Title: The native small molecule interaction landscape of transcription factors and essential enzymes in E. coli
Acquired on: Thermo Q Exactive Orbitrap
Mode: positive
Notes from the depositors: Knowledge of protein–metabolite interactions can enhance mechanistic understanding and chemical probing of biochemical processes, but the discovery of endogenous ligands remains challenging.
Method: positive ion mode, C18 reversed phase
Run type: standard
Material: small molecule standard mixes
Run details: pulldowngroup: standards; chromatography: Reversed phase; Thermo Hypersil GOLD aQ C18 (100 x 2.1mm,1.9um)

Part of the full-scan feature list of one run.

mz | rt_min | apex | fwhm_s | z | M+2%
507.205 | 5.50 | 5.8e4 | 13 | - | -
436.306 | 5.50 | 5.6e4 | 4 | - | -
678.479 | 5.50 | 5.5e4 | 6 | - | -
590.427 | 5.50 | 5.0e4 | 6 | - | -
505.189 | 5.50 | 4.9e4 | 18 | - | -
722.506 | 5.50 | 4.5e4 | 4 | - | -
343.304 | 5.50 | 4.3e4 | 54 | - | -
546.401 | 5.50 | 4.2e4 | 6 | - | -
272.259 | 5.50 | 3.8e4 | 13 | - | -
502.375 | 5.50 | 3.7e4 | 7 | - | -
438.323 | 5.50 | 3.6e4 | 6 | - | -
277.143 | 5.50 | 3.5e4 | 13 | - | -
379.284 | 5.50 | 2.7e4 | 60 | - | -
385.238 | 5.50 | 2.6e4 | 7 | - | -
363.288 | 5.52 | 5.9e4 | 13 | - | -
285.279 | 5.52 | 5.1e4 | 14 | - | -
355.319 | 5.52 | 4.2e4 | 6 | - | -
197.081 | 5.52 | 3.5e4 | 91 | - | -
243.174 | 5.52 | 3.3e4 | 34 | - | -
177.993 | 5.52 | 3.0e4 | 93 | - | -
365.194 | 5.52 | 2.7e4 | 7 | - | -
402.340 | 5.52 | 2.7e4 | 23 | - | -
249.258 | 5.52 | 2.6e4 | 18 | - | -
303.232 | 5.54 | 3.6e4 | 33 | - | -
283.282 | 5.56 | 3.8e4 | 12 | - | -
310.311 | 5.56 | 3.0e4 | 9 | - | -
250.086 | 5.58 | 1.0e5 | 4 | - | -
167.034 | 5.58 | 8.9e4 | 13 | - | -
251.091 | 5.58 | 3.2e4 | 24 | - | -
362.927 | 5.58 | 3.0e4 | 14 | - | -
211.206 | 5.59 | 2.9e5 | 5 | - | -
403.178 | 5.59 | 2.7e5 | 5 | - | -
327.272 | 5.59 | 1.7e5 | 55 | 1 | -
327.253 | 5.59 | 1.7e5 | 7 | - | -
385.293 | 5.59 | 1.3e5 | 15 | 1 | -
332.332 | 5.59 | 1.1e5 | 13 | 1 | -
351.231 | 5.59 | 9.5e4 | 5 | - | -
367.246 | 5.59 | 8.6e4 | 5 | - | -
346.276 | 5.59 | 8.3e4 | 5 | - | -
243.232 | 5.59 | 7.8e4 | 5 | - | -
